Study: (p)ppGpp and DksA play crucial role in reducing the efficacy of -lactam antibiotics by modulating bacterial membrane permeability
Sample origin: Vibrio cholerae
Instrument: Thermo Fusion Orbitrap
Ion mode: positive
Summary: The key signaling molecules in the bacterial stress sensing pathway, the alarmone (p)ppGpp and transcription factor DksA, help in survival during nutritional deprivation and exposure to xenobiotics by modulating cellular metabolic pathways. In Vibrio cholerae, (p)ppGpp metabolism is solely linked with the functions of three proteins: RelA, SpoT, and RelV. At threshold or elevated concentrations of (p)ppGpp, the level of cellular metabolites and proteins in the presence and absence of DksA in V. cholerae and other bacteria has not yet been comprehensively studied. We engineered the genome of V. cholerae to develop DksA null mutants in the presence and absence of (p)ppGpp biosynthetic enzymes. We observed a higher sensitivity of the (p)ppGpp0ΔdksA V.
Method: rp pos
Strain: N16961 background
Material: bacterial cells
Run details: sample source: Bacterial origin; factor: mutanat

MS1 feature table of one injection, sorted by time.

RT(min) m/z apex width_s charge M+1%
13.16 138.055 5.0e3 18 - -
13.19 175.097 4.7e3 52 - -
13.19 175.985 4.2e3 16 - -
13.22 75.081 3.9e3 14 - -
13.25 148.976 3.5e4 13 - -
13.25 165.091 2.1e4 27 - -
13.25 307.112 5.4e3 62 - -
13.25 122.930 5.1e3 14 - -
13.25 257.136 4.6e3 18 - -
13.25 141.055 4.3e3 16 - -
13.25 81.045 4.2e3 14 - -
13.25 217.159 3.8e3 14 - -
13.28 265.216 5.9e3 39 - -
13.28 225.148 4.4e3 16 - -
13.28 118.943 3.3e3 9 - -
13.31 357.067 5.0e3 30 - -
13.31 235.190 4.8e3 50 - -
13.34 167.107 1.5e4 46 - -
13.34 272.230 4.0e3 13 - -
13.34 177.127 3.7e3 23 - -
13.37 151.075 7.9e3 46 - -
13.37 136.076 4.1e3 14 - -
13.40 597.678 5.9e3 41 - -
13.40 250.201 5.5e3 57 - -
13.40 142.086 4.7e3 30 - -
13.40 262.983 4.0e3 20 - -
13.43 141.091 1.6e4 18 - -
13.43 115.039 8.8e3 30 - -
13.43 239.149 5.2e3 34 - -
13.43 115.087 4.6e3 14 - -
13.43 253.180 3.5e3 18 - -
13.46 218.220 6.6e3 45 - -
13.46 146.974 6.2e3 32 - -
13.46 179.106 5.7e3 12 - -
13.46 144.102 4.6e3 16 - -
13.46 111.055 3.8e3 14 - -
13.49 165.091 2.1e4 12 - -
13.49 127.979 5.0e3 23 - -
13.49 194.147 4.4e3 11 - -
13.49 133.959 3.7e3 18 - -
